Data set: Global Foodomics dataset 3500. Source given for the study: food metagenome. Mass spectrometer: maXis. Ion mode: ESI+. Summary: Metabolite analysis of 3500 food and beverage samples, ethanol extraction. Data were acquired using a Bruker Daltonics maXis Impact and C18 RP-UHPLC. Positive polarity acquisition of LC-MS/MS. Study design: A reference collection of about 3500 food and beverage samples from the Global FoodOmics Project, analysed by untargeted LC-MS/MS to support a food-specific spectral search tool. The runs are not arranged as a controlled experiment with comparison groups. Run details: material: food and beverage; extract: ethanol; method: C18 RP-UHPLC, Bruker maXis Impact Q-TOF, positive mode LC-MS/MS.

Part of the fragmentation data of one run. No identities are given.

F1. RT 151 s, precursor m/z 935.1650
mz 265.0862 abund 11
mz 282.0909 abund 4
mz 297.1114 abund 100
mz 298.1147 abund 19
mz 314.1382 abund 98
mz 315.1429 abund 21
mz 316.1487 abund 4

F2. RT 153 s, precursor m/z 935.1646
mz 265.0864 abund 8
mz 282.0859 abund 3
mz 297.1114 abund 100
mz 298.1159 abund 22
mz 314.1386 abund 91
mz 315.1405 abund 20

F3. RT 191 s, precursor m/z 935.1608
mz 265.0849 abund 32
mz 266.0890 abund 6
mz 297.1113 abund 100
mz 298.1159 abund 19
mz 314.1384 abund 74
mz 315.1419 abund 16

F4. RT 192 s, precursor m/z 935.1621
mz 265.0854 abund 34
mz 266.0896 abund 8
mz 297.1116 abund 100
mz 298.1153 abund 20
mz 314.1386 abund 81
mz 315.1421 abund 17

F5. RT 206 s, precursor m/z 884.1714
mz 287.0610 abund 85
mz 309.0347 abund 86
mz 555.0919 abund 59
mz 565.0761 abund 98
mz 717.1194 abund 83
mz 733.1660 abund 49
mz 735.1384 abund 100
mz 761.1447 abund 60

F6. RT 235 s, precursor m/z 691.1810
mz 105.0316 abund 16
mz 239.0706 abund 47
mz 240.0739 abund 13
mz 281.0788 abund 10
mz 359.0893 abund 8
mz 360.0999 abund 3
mz 387.0859 abund 100
mz 388.0890 abund 28
mz 389.0851 abund 6
mz 399.0854 abund 9
mz 400.0892 abund 4
mz 401.1042 abund 19
mz 411.0834 abund 3
mz 521.1232 abund 16
mz 522.1309 abund 4
mz 523.1362 abund 4
mz 539.1327 abund 67
mz 540.1356 abund 19
mz 541.1414 abund 4
mz 551.1370 abund 6
mz 552.1326 abund 4
mz 673.1603 abund 5
mz 674.1702 abund 5
mz 691.1804 abund 91

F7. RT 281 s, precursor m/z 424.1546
mz 408.1241 abund 5
mz 409.1306 abund 100
mz 410.1339 abund 27
mz 411.1347 abund 5
mz 424.1536 abund 55

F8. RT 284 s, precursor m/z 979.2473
mz 241.0874 abund 9
mz 259.0600 abund 12
mz 287.0533 abund 100
mz 288.0586 abund 17
mz 301.0717 abund 14
mz 361.1033 abund 8
mz 371.0915 abund 7
mz 389.1039 abund 9
mz 401.1046 abund 29
mz 402.1067 abund 12
mz 403.1142 abund 8
mz 411.1075 abund 27
mz 523.1383 abund 30
mz 524.1352 abund 12
mz 527.1339 abund 23
mz 549.1137 abund 7
mz 647.1525 abund 32
mz 648.1631 abund 12
mz 657.1415 abund 17
mz 658.1431 abund 13
mz 675.1522 abund 13
mz 689.1714 abund 7
mz 809.1858 abund 39
mz 810.1895 abund 20
mz 811.1893 abund 8
mz 827.1954 abund 34
mz 828.1987 abund 17
mz 979.2476 abund 8

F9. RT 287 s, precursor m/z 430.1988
mz 115.0531 abund 4
mz 117.0697 abund 15
mz 156.0121 abund 5
mz 163.0610 abund 6
mz 178.0852 abund 100
mz 179.0894 abund 10
mz 182.0992 abund 5
mz 204.0409 abund 6
mz 213.0782 abund 10
mz 312.1273 abund 5
mz 313.1282 abund 4
mz 430.2004 abund 9

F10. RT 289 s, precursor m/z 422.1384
mz 379.1198 abund 3
mz 388.0956 abund 3
mz 392.0872 abund 3
mz 406.1045 abund 5
mz 407.1154 abund 100
mz 408.1171 abund 24
mz 409.1234 abund 6
mz 422.1396 abund 32

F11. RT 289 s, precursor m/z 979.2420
mz 253.0861 abund 26
mz 287.0552 abund 100
mz 288.0586 abund 24
mz 371.0920 abund 12
mz 373.1035 abund 12
mz 397.1082 abund 16
mz 401.1047 abund 19
mz 402.1042 abund 13
mz 405.1293 abund 9
mz 413.0898 abund 14
mz 415.1195 abund 15
mz 523.1376 abund 19
mz 524.1458 abund 11
mz 525.1517 abund 16
mz 527.1377 abund 9
mz 533.1080 abund 52
mz 534.1118 abund 22
mz 647.1613 abund 13
mz 657.1359 abund 23
mz 658.1425 abund 12
mz 675.1501 abund 12
mz 687.1483 abund 22
mz 809.1856 abund 30
mz 810.1901 abund 14
mz 827.1985 abund 45
mz 828.1962 abund 25
mz 829.2098 abund 10
mz 979.2455 abund 13

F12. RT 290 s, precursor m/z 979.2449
mz 247.0601 abund 5
mz 253.0881 abund 8
mz 259.0614 abund 8
mz 287.0553 abund 100
mz 288.0561 abund 16
mz 371.0912 abund 11
mz 373.1067 abund 7
mz 389.1058 abund 8
mz 397.1043 abund 7
mz 401.1030 abund 12
mz 403.1174 abund 7
mz 413.0889 abund 8
mz 415.1150 abund 9
mz 523.1382 abund 25
mz 524.1436 abund 7
mz 525.1491 abund 12
mz 533.1075 abund 35
mz 534.1141 abund 10
mz 541.1471 abund 6
mz 647.1570 abund 11
mz 657.1398 abund 17
mz 658.1437 abund 9
mz 675.1516 abund 15
mz 687.1433 abund 6
mz 809.1910 abund 23
mz 810.1922 abund 9
mz 827.1950 abund 25
mz 828.1983 abund 14

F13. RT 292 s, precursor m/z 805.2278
mz 151.0409 abund 3
mz 353.1194 abund 25
mz 354.1154 abund 6
mz 365.1128 abund 5
mz 395.1243 abund 8
mz 473.1373 abund 11
mz 474.1389 abund 5
mz 487.1536 abund 3
mz 501.1318 abund 63
mz 502.1355 abund 20
mz 503.1378 abund 3
mz 513.1345 abund 3
mz 515.1443 abund 14
mz 516.1514 abund 8
mz 635.1662 abund 13
mz 636.1702 abund 7
mz 653.1785 abund 36
mz 654.1843 abund 14
mz 655.1927 abund 3
mz 787.2196 abund 5
mz 788.2297 abund 3
mz 805.2266 abund 100

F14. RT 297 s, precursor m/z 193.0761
mz 95.0604 abund 71
mz 96.0690 abund 100
mz 107.0487 abund 41
mz 123.0785 abund 92
mz 135.0472 abund 29

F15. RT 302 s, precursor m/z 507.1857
mz 321.1521 abund 1
mz 322.1575 abund 1
mz 353.1408 abund 37
mz 354.1440 abund 12
mz 355.1515 abund 1
mz 443.2230 abund 27
mz 444.2281 abund 9
mz 445.2350 abund 1
mz 507.1851 abund 100

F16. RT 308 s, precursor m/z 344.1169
mz 119.0250 abund 9
mz 119.0490 abund 9
mz 128.0301 abund 22
mz 131.0479 abund 100
mz 132.0505 abund 14
mz 134.0706 abund 7
mz 137.0343 abund 18
mz 145.0662 abund 17
mz 163.0409 abund 7
mz 169.0372 abund 6
mz 172.0443 abund 17
mz 173.0377 abund 11
mz 182.0478 abund 20
mz 183.0385 abund 18
mz 185.0571 abund 32
mz 187.0058 abund 11
mz 191.0536 abund 84
mz 192.0436 abund 41
mz 200.0579 abund 61
mz 201.0502 abund 12
mz 203.0673 abund 8
mz 205.0195 abund 13
mz 209.0625 abund 10
mz 219.0321 abund 6
mz 223.0285 abund 31
mz 237.0452 abund 11
mz 241.0373 abund 13
mz 255.0533 abund 7

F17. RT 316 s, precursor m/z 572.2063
mz 512.1791 abund 4
mz 556.2090 abund 6
mz 557.1833 abund 66
mz 558.1846 abund 20
mz 559.1890 abund 9
mz 572.2086 abund 100

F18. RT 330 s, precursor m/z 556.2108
mz 497.1611 abund 5
mz 499.1785 abund 4
mz 512.1885 abund 13
mz 513.1971 abund 10
mz 540.1765 abund 5
mz 541.1888 abund 61
mz 542.1940 abund 23
mz 543.2020 abund 4
mz 556.2135 abund 100

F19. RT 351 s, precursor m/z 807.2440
mz 123.0431 abund 15
mz 139.0383 abund 21
mz 157.0639 abund 22
mz 163.0388 abund 26
mz 283.0584 abund 21
mz 301.0709 abund 28
mz 302.0729 abund 9
mz 354.1258 abund 14
mz 355.1330 abund 100
mz 356.1357 abund 31
mz 367.1320 abund 30
mz 395.1288 abund 11
mz 461.1428 abund 14
mz 475.1519 abund 34
mz 476.1624 abund 11
mz 485.1341 abund 9
mz 489.1718 abund 30
mz 503.1497 abund 40
mz 504.1560 abund 16
mz 515.1451 abund 19
mz 516.1561 abund 9
mz 517.1637 abund 29
mz 518.1721 abund 10
mz 637.1866 abund 24
mz 638.1948 abund 12
mz 655.1978 abund 19
mz 656.2000 abund 10
mz 807.2438 abund 15

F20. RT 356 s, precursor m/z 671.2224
mz 124.0857 abund 8
mz 156.0109 abund 5
mz 204.0429 abund 8
mz 206.0961 abund 4
mz 208.1113 abund 5
mz 236.1179 abund 9
mz 238.1326 abund 5
mz 279.0894 abund 38
mz 280.0933 abund 7
mz 318.0901 abund 14
mz 319.0926 abund 3
mz 393.1377 abund 100
mz 394.1405 abund 24
mz 395.1368 abund 6

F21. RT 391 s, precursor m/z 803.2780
mz 92.0513 abund 4
mz 108.0447 abund 8
mz 124.0854 abund 5
mz 133.0645 abund 10
mz 156.0104 abund 100
mz 157.0126 abund 5
mz 159.0800 abund 18
mz 186.0312 abund 5
mz 196.0739 abund 13
mz 204.0440 abund 14
mz 213.1129 abund 22
mz 244.0429 abund 7
mz 278.0808 abund 4
mz 279.0898 abund 80
mz 280.0913 abund 10
mz 288.0686 abund 21
mz 289.0737 abund 5
mz 303.1597 abund 4
mz 367.1229 abund 39
mz 368.1281 abund 6
mz 393.1370 abund 46
mz 394.1387 abund 12
mz 411.1504 abund 21
mz 412.1494 abund 4
mz 437.1619 abund 8
mz 680.2055 abund 15
mz 681.1979 abund 6
mz 803.2770 abund 7

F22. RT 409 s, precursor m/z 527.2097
mz 91.0550 abund 31
mz 117.0680 abund 53
mz 124.0874 abund 25
mz 131.0491 abund 6
mz 141.0665 abund 8
mz 186.0313 abund 11
mz 191.0861 abund 9
mz 204.0426 abund 40
mz 204.0924 abund 7
mz 206.0941 abund 7
mz 208.1098 abund 10
mz 217.1014 abund 6
mz 218.1082 abund 9
mz 219.1161 abund 62
mz 220.1215 abund 7
mz 229.1003 abund 24
mz 239.0907 abund 8
mz 247.1115 abund 100
mz 248.1144 abund 35
mz 278.0812 abund 8
mz 320.1400 abund 10
mz 321.1483 abund 7
mz 338.1509 abund 12
mz 339.1603 abund 6
mz 367.1263 abund 8
mz 393.1378 abund 23
mz 525.1986 abund 27
mz 527.2102 abund 11

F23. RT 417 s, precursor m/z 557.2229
mz 121.0643 abund 100
mz 122.0683 abund 8
mz 124.0861 abund 31
mz 130.0635 abund 6
mz 186.0332 abund 7
mz 204.0426 abund 22
mz 205.0455 abund 4
mz 206.0964 abund 10
mz 207.1022 abund 4
mz 208.1108 abund 37
mz 209.1145 abund 5
mz 219.1135 abund 14
mz 220.1222 abund 3
mz 238.1191 abund 4
mz 239.0929 abund 59
mz 240.0950 abund 11
mz 329.1754 abund 4
mz 393.1387 abund 60
mz 394.1385 abund 20
mz 395.1406 abund 4
mz 402.1663 abund 4
mz 423.1494 abund 8
mz 424.1483 abund 3
mz 507.1843 abund 15
mz 508.1852 abund 6
mz 557.2204 abund 27

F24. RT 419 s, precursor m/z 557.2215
mz 121.0643 abund 100
mz 122.0675 abund 10
mz 124.0867 abund 23
mz 130.0642 abund 5
mz 186.0343 abund 6
mz 204.0439 abund 19
mz 206.0953 abund 5
mz 208.1106 abund 57
mz 209.1155 abund 5
mz 219.1159 abund 7
mz 222.0892 abund 7
mz 239.0937 abund 63
mz 329.1706 abund 4
mz 393.1375 abund 58
mz 394.1400 abund 15
mz 403.1762 abund 4
mz 507.1853 abund 7
mz 557.2225 abund 22

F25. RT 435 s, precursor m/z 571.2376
mz 79.0544 abund 3
mz 107.0491 abund 25
mz 124.0859 abund 28
mz 130.0643 abund 8
mz 135.0799 abund 100
mz 136.0836 abund 8
mz 186.0314 abund 6
mz 204.0435 abund 24
mz 206.0946 abund 7
mz 207.1033 abund 4
mz 208.1113 abund 42
mz 209.1137 abund 9
mz 219.1157 abund 15
mz 222.0903 abund 6
mz 239.0937 abund 54
mz 240.0977 abund 10
mz 393.1379 abund 60
mz 394.1423 abund 13
mz 395.1371 abund 4
mz 507.1845 abund 10
mz 508.1892 abund 6
mz 571.2380 abund 24

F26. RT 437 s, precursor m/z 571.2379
mz 107.0489 abund 24
mz 108.0520 abund 3
mz 124.0871 abund 26
mz 130.0652 abund 8
mz 135.0798 abund 100
mz 136.0827 abund 10
mz 186.0329 abund 7
mz 204.0438 abund 23
mz 205.0495 abund 3
mz 206.0974 abund 4
mz 207.1030 abund 4
mz 208.1111 abund 62
mz 209.1141 abund 8
mz 219.1158 abund 12
mz 222.0914 abund 7
mz 237.0784 abund 3
mz 239.0939 abund 73
mz 240.0955 abund 11
mz 329.1745 abund 4
mz 393.1387 abund 64
mz 394.1406 abund 17
mz 395.1330 abund 4
mz 448.1592 abund 3
mz 507.1842 abund 6
mz 571.2359 abund 29

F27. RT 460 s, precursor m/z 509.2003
mz 232.1112 abund 5
mz 246.1279 abund 100
mz 247.1291 abund 14
mz 277.1081 abund 24
mz 278.1148 abund 9
mz 322.1595 abund 18
mz 323.1688 abund 10
mz 354.1441 abund 4
mz 507.3256 abund 6
mz 509.1985 abund 5

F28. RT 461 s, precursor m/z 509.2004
mz 246.1278 abund 100
mz 247.1321 abund 24
mz 248.1297 abund 3
mz 277.1101 abund 27
mz 278.1040 abund 5
mz 322.1586 abund 19
mz 323.1608 abund 8
mz 509.1998 abund 4

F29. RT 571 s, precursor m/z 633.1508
mz 167.0550 abund 3
mz 223.0633 abund 11
mz 224.0642 abund 3
mz 225.0592 abund 9
mz 226.0389 abund 3
mz 285.0107 abund 6
mz 286.0131 abund 3
mz 287.0103 abund 6
mz 297.0874 abund 3
mz 299.0612 abund 7
mz 300.0613 abund 3
mz 301.0597 abund 4
mz 302.0659 abund 3
mz 355.0694 abund 6
mz 356.0700 abund 11
mz 357.0670 abund 19
mz 358.0698 abund 4
mz 359.0286 abund 3
mz 360.0288 abund 3
mz 361.0247 abund 4
mz 633.1501 abund 100

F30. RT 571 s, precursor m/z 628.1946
mz 73.0480 abund 8
mz 91.0573 abund 5
mz 149.0438 abund 6
mz 167.0539 abund 7
mz 223.0636 abund 53
mz 224.0637 abund 14
mz 225.0449 abund 17
mz 266.9890 abund 6
mz 281.0519 abund 13
mz 285.0074 abund 32
mz 286.0083 abund 11
mz 287.0089 abund 7
mz 297.0818 abund 7
mz 299.0614 abund 58
mz 300.0626 abund 16
mz 301.0628 abund 6
mz 355.0695 abund 100
mz 356.0712 abund 33
mz 357.0669 abund 22
mz 359.0265 abund 24
mz 360.0292 abund 9
mz 361.0243 abund 5
mz 371.0994 abund 14
mz 372.0977 abund 13
mz 373.0768 abund 5
mz 374.0828 abund 5
mz 429.0959 abund 6
mz 445.1109 abund 5
